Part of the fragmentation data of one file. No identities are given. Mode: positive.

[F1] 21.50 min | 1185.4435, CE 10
50.0320 / 3; 66.9391 / 5
70.9185 / 4; 98.9281 / 4
135.0764 / 4; 192.1325 / 6
234.9015 / 3; 391.0183 / 6
394.2724 / 6; 405.1527 / 19
421.1175 / 78; 439.1244 / 6
441.0696 / 6; 498.0328 / 5
498.5916 / 6; 555.1380 / 12
584.8763 / 6; 597.1500 / 100
609.2365 / 6; 612.1974 / 6
616.1929 / 6; 627.2476 / 92
645.0770 / 5; 671.1016 / 6
698.8370 / 6; 732.4908 / 6
791.7139 / 6; 803.2797 / 19
844.1490 / 6; 1007.5900 / 6
1012.4587 / 5; 1012.9735 / 5
1116.5013 / 5

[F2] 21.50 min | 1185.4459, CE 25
98.1123 / 3; 129.0583 / 3
156.0629 / 3; 161.1331 / 4
255.7476 / 3; 281.1064 / 7
287.0964 / 9; 299.1167 / 4
305.1073 / 16; 317.1065 / 10
333.1011 / 3; 335.1176 / 4
347.1189 / 3; 359.1159 / 4
361.0966 / 100; 363.1126 / 16
364.7108 / 3; 373.0967 / 8
379.1064 / 8; 396.1301 / 3
403.1072 / 21; 405.1533 / 7
421.1179 / 74; 439.1296 / 8
443.1250 / 3; 454.5458 / 3
477.1072 / 10; 495.1208 / 6
505.5941 / 3; 512.3815 / 3
558.8617 / 3; 718.3431 / 3
747.2637 / 3; 894.9481 / 3
913.0651 / 3; 963.1710 / 3

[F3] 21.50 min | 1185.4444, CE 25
178.2275 / 3; 305.1057 / 3
317.1073 / 7; 319.0850 / 3
347.1161 / 2; 359.1176 / 4
361.0965 / 100; 363.1121 / 10
373.0968 / 3; 379.1076 / 9
402.1254 / 2; 403.1072 / 22
405.1514 / 2; 421.1177 / 75
439.1283 / 9; 462.1448 / 2
477.1072 / 9; 493.2265 / 2

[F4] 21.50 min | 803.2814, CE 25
50.9606 / 4; 109.1135 / 3
161.1327 / 4; 187.8174 / 3
281.1065 / 14; 287.0955 / 16
299.1172 / 14; 305.1063 / 22
317.1061 / 18; 319.0865 / 5
321.1019 / 5; 323.1179 / 7
333.1021 / 5; 337.0958 / 4
338.3405 / 4; 347.1178 / 8
352.2289 / 4; 360.3783 / 3
361.0966 / 100; 363.1118 / 26
373.0975 / 11; 377.8545 / 4
379.1076 / 7; 403.1071 / 24
421.1178 / 90; 421.1523 / 4
439.1289 / 15; 469.0285 / 3
477.1066 / 9; 511.6991 / 4
549.0777 / 3; 582.2404 / 4
619.6262 / 4; 646.7953 / 4
712.0255 / 4; 714.9775 / 3

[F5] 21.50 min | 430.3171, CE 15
99.8994 / 2; 115.9647 / 1
156.8168 / 2; 161.8087 / 2
174.1155 / 2; 189.7921 / 2
332.1434 / 2; 332.2265 / 2
377.4143 / 2; 389.0803 / 4
389.1654 / 4; 399.0249 / 2
407.0904 / 4; 407.1740 / 3
412.2854 / 3; 430.3177 / 100

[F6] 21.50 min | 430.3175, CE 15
142.1736 / 2; 159.9958 / 2
178.2271 / 2; 263.7427 / 2
306.1206 / 2; 306.1404 / 2
389.1649 / 4; 401.7074 / 2
412.2884 / 2; 430.3178 / 100

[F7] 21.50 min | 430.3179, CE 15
51.9694 / 2; 60.0436 / 1
70.0149 / 2; 74.9598 / 2
78.1102 / 1; 298.9560 / 2
304.8231 / 2; 318.2958 / 2
322.1435 / 2; 389.1301 / 3
389.1644 / 4; 390.1570 / 2
391.0872 / 2; 407.1755 / 3
412.2947 / 2; 430.3183 / 100

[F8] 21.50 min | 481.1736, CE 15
55.0106 / 30; 80.0848 / 35
178.2255 / 98; 189.2068 / 19
227.2001 / 52; 253.1958 / 39
271.2058 / 100; 272.0803 / 19
287.8265 / 35; 304.7380 / 34
306.1760 / 47; 352.0105 / 37
401.4770 / 33

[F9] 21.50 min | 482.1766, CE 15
253.1957 / 1; 271.2063 / 3
289.2169 / 1; 362.0995 / 1
482.1764 / 100

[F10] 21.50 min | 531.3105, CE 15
59.8937 / 2; 75.8986 / 1
94.9934 / 1; 97.9100 / 1
159.2052 / 1; 197.9729 / 1
247.9694 / 1; 317.7336 / 1
317.7540 / 1; 355.1864 / 2
355.4003 / 2; 372.4140 / 1
438.8075 / 2; 494.1546 / 1
531.3098 / 100

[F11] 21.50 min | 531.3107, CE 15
73.9546 / 41; 81.1103 / 54
87.0394 / 31; 131.0350 / 70
135.1160 / 43; 149.8309 / 64
190.2336 / 68; 208.0130 / 65
305.7760 / 67; 310.2088 / 95
321.2425 / 100; 386.8199 / 35
408.4544 / 70; 454.3708 / 56

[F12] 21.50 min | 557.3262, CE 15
61.0397 / 2; 91.0789 / 1
104.1127 / 1; 119.0743 / 1
159.1356 / 2; 178.2260 / 8
268.7433 / 2; 285.2581 / 4
318.2148 / 2; 351.9594 / 2
354.7885 / 2; 369.6981 / 2
381.1308 / 2; 382.2004 / 5
399.1379 / 2; 454.8934 / 2
469.1788 / 2; 469.2165 / 2
472.2257 / 2; 476.2777 / 2
502.2025 / 2; 557.3268 / 100

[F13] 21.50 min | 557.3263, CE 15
55.9086 / 1; 61.0396 / 1
75.9122 / 1; 90.0990 / 1
112.9824 / 1; 120.0650 / 1
130.0501 / 2; 181.0086 / 1
238.9206 / 1; 251.8569 / 1
265.7909 / 1; 285.2584 / 2
311.3368 / 1; 382.2001 / 1
422.1559 / 1; 432.1335 / 1
487.8655 / 1; 494.5708 / 1
557.3264 / 100

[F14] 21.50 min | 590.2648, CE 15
53.0485 / 5; 112.8617 / 5
113.9017 / 5; 125.0628 / 5
153.1014 / 4; 178.2272 / 14
203.9274 / 5; 318.6863 / 5
320.1477 / 6; 408.0565 / 5
438.5196 / 5; 439.6628 / 3
489.2206 / 6; 507.2272 / 15
542.0363 / 5; 549.2404 / 27
567.2485 / 100; 572.3230 / 18
585.2602 / 18; 586.4813 / 5
590.2645 / 6

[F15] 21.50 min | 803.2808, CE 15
74.0051 / 2; 178.2268 / 6
196.8169 / 2; 316.9960 / 2
330.9956 / 2; 331.0599 / 2
355.8677 / 2; 361.0966 / 24
391.0199 / 4; 403.1075 / 5
421.1177 / 100; 439.1276 / 10
462.1466 / 2; 463.1237 / 3
467.3529 / 2; 477.1077 / 6
487.5662 / 2; 495.1176 / 9
515.5908 / 2; 537.1275 / 3
555.1399 / 8; 597.1516 / 4
609.2394 / 3; 627.2499 / 4
642.9109 / 2; 751.9896 / 3

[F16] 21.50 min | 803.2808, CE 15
65.0883 / 5; 94.0066 / 5
103.0377 / 5; 211.8663 / 5
239.0575 / 5; 250.1706 / 5
308.9574 / 5; 361.0960 / 31
403.1080 / 12; 421.1176 / 100
439.1296 / 11; 462.1425 / 5
477.1069 / 9; 495.1195 / 12
508.9802 / 5; 550.4521 / 5
694.5687 / 4; 801.1072 / 6

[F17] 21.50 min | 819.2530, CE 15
73.9508 / 2; 82.9627 / 2
83.9531 / 2; 303.0691 / 3
306.7484 / 3; 333.0787 / 8
348.1422 / 2; 363.0898 / 8
375.0891 / 5; 377.0691 / 16
399.2598 / 3; 414.1419 / 2
419.0799 / 13; 432.1729 / 2
436.0899 / 2; 437.0900 / 100
437.2211 / 3; 466.9269 / 3
535.9659 / 2; 565.2717 / 2
597.5508 / 2; 667.4663 / 2
769.8060 / 2; 785.6128 / 3
792.8178 / 2; 805.8998 / 2

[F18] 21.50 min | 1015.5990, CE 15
55.9250 / 4; 88.8716 / 4
199.0214 / 8; 239.7650 / 3
270.9347 / 3; 332.2073 / 4
461.3310 / 4; 519.2937 / 100
617.1189 / 4; 676.0386 / 3
683.3002 / 4; 722.0815 / 4
768.6847 / 4; 803.9708 / 4

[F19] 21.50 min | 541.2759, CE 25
51.9418 / 1; 79.8956 / 1
80.9479 / 2; 90.0728 / 1
110.9033 / 1; 123.0461 / 1
134.9505 / 2; 178.2250 / 2
208.0016 / 4; 209.0047 / 2
211.8173 / 1; 219.7721 / 1
262.3269 / 1; 297.0381 / 2
315.7266 / 1; 365.1627 / 2
365.2041 / 3; 365.2302 / 2
365.2661 / 4; 377.8076 / 2
383.1485 / 3; 407.1426 / 1
456.1809 / 3; 457.1830 / 7
469.5016 / 2; 505.2227 / 2
541.2748 / 100

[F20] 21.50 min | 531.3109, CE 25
60.0808 / 5; 83.9656 / 4
84.9719 / 4; 113.0584 / 4
122.0272 / 7; 164.0376 / 7
178.0339 / 4; 207.1741 / 6
236.2445 / 3; 252.2692 / 4
253.2511 / 4; 292.1754 / 3
309.2067 / 34; 314.9991 / 4
354.2627 / 7; 355.1868 / 11
445.0197 / 3; 490.2444 / 5
531.3096 / 100

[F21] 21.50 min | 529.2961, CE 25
178.2280 / 4; 237.7896 / 2
275.7106 / 2; 308.3588 / 2
335.1907 / 2; 353.2005 / 100
353.2659 / 2; 353.3032 / 3
371.2112 / 13; 394.2288 / 3
402.0650 / 2; 470.2585 / 8
488.2294 / 2; 488.2694 / 26
506.2798 / 89; 529.2970 / 5

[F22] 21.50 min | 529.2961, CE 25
58.8911 / 2; 113.9802 / 2
179.1245 / 2; 254.9589 / 3
303.1299 / 2; 353.2003 / 25
353.3037 / 2; 371.2104 / 9
394.2278 / 10; 429.5066 / 2
463.7889 / 2; 470.2575 / 21
488.2296 / 3; 488.2682 / 21
506.2798 / 100; 511.2859 / 4
516.3749 / 2; 520.2949 / 3
524.2911 / 4; 529.2963 / 38

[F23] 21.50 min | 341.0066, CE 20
173.0121 / 2; 243.0904 / 2
261.0498 / 100; 262.0533 / 9
262.1438 / 26; 277.0449 / 12
301.0752 / 5; 341.0067 / 43

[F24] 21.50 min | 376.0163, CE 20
289.0382 / 3; 307.0489 / 7
316.0030 / 4; 325.0052 / 3
334.9898 / 26; 335.9922 / 2
353.0002 / 100; 354.0035 / 11
371.0109 / 62; 372.0143 / 6
376.0163 / 9

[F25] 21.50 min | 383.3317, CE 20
51.9836 / 2; 79.1061 / 2
86.0345 / 4; 92.9147 / 3
104.8880 / 4; 121.1015 / 4
139.9805 / 3; 173.0007 / 4
196.1858 / 4; 221.8604 / 4
243.0516 / 4; 281.1211 / 5
283.1209 / 6; 299.1160 / 5
301.1705 / 11; 336.8951 / 7
340.1440 / 5; 343.1572 / 10
365.1796 / 5; 383.3316 / 100

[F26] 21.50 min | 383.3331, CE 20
50.9907 / 3; 128.8967 / 4
138.0148 / 3; 163.1481 / 5
189.1646 / 3; 192.0585 / 4
203.1801 / 4; 212.2276 / 3
213.0443 / 3; 255.2108 / 5
299.1154 / 6; 302.1293 / 4
319.8548 / 10; 331.0345 / 4
336.8963 / 8; 337.8654 / 4
339.8723 / 4; 342.1244 / 4
355.1472 / 3; 383.3317 / 100

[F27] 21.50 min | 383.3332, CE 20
85.1104 / 2; 109.1013 / 3
145.9090 / 2; 150.8522 / 2
163.1482 / 3; 187.1481 / 3
189.1637 / 4; 201.1649 / 3
215.1788 / 3; 255.2115 / 5
266.0105 / 3; 333.2794 / 3
336.8958 / 6; 361.1701 / 5
365.3206 / 3; 383.3314 / 100

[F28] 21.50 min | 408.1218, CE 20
145.8980 / 2; 147.9332 / 3
150.8718 / 3; 151.1043 / 4
155.0254 / 4; 159.9034 / 3
160.8578 / 4; 178.2258 / 7
219.8878 / 5; 286.0268 / 38
305.1435 / 7; 318.0536 / 92
328.1891 / 4; 346.0853 / 46
367.1424 / 5; 385.1915 / 8
385.9821 / 4; 388.9607 / 4
408.1217 / 100

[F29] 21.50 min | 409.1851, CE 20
56.0488 / 1; 76.8868 / 1
83.0014 / 1; 83.0603 / 1
89.0807 / 1; 93.1081 / 1
97.0294 / 1; 175.9385 / 1
178.2249 / 4; 224.0736 / 1
299.7737 / 1; 373.4274 / 1
374.7958 / 1; 386.7707 / 1
409.1841 / 100

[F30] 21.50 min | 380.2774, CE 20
380.2774 / 100

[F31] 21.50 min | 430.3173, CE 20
59.8923 / 1; 88.1034 / 2
109.0670 / 2; 174.1105 / 2
178.9903 / 2; 180.9632 / 2
210.1168 / 2; 217.1574 / 2
221.9496 / 1; 270.0843 / 1
271.8246 / 2; 300.8918 / 2
338.0910 / 2; 353.2329 / 4
389.1639 / 3; 390.2138 / 2
403.4771 / 2; 430.3176 / 100

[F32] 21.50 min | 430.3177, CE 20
56.9388 / 1; 71.0035 / 3
143.8779 / 3; 246.2196 / 1
267.2804 / 3; 298.8961 / 3
337.2546 / 3; 353.2331 / 4
407.1762 / 3; 412.2873 / 4
418.0341 / 3; 430.3174 / 100

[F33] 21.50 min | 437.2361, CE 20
62.9934 / 1; 72.9714 / 1
100.0107 / 1; 113.0187 / 1
139.9329 / 1; 175.8838 / 1
177.9221 / 1; 220.9346 / 2
221.8247 / 1; 256.9064 / 2
288.9217 / 4; 306.7933 / 1
326.1360 / 1; 329.0257 / 2
341.8854 / 1; 347.1368 / 1
356.7480 / 2; 396.0978 / 1
397.0469 / 2; 414.1132 / 3
415.0588 / 2; 437.2361 / 100

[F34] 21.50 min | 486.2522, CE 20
59.9170 / 2; 217.0319 / 10
288.9229 / 7; 293.2094 / 5
311.1301 / 5; 311.1982 / 7
311.2194 / 100; 413.2145 / 11
434.6764 / 4; 440.8434 / 6
461.2345 / 9

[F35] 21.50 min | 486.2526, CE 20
81.9891 / 1; 105.9807 / 1
127.9332 / 1; 131.9871 / 1
151.8169 / 1; 162.1127 / 1
178.2253 / 5; 242.9913 / 1
257.2266 / 2; 288.9205 / 2
298.6744 / 1; 307.6696 / 1
308.0845 / 1; 314.3432 / 1
385.2023 / 2; 439.8429 / 3
486.2536 / 100

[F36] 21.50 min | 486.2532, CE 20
50.0705 / 1; 73.0258 / 2
94.0658 / 2; 178.2271 / 9
306.1000 / 3; 351.9786 / 2
439.8435 / 6; 458.7247 / 3
486.2545 / 100

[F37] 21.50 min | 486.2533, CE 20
125.0256 / 1; 144.0435 / 1
170.0456 / 1; 178.2146 / 1
221.9658 / 1; 242.2344 / 1
369.1702 / 1; 391.7380 / 1
439.8439 / 2; 456.7814 / 1
486.2537 / 100

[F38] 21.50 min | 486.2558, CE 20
91.9577 / 2; 107.8791 / 2
121.1001 / 2; 156.0971 / 2
176.0576 / 4; 243.0109 / 3
275.9753 / 2; 296.6920 / 2
303.1499 / 3; 321.9128 / 4
341.2253 / 3; 412.1785 / 3
486.2548 / 100

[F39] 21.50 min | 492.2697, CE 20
63.8960 / 3; 105.0398 / 3
122.0004 / 3; 177.8807 / 4
178.2252 / 13; 192.1184 / 4
281.8471 / 4; 288.9225 / 7
296.9564 / 5; 328.2523 / 4
362.8864 / 5; 400.4622 / 3
453.8017 / 4; 474.2592 / 6
492.2695 / 100

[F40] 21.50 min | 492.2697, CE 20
50.9664 / 1; 171.9974 / 2
178.2249 / 5; 205.2054 / 2
281.2111 / 2; 299.2211 / 2
301.8755 / 6; 390.1691 / 2
400.4000 / 2; 454.9154 / 2
474.2592 / 16; 492.2697 / 100

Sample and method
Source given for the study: Homo sapiens
Dataset: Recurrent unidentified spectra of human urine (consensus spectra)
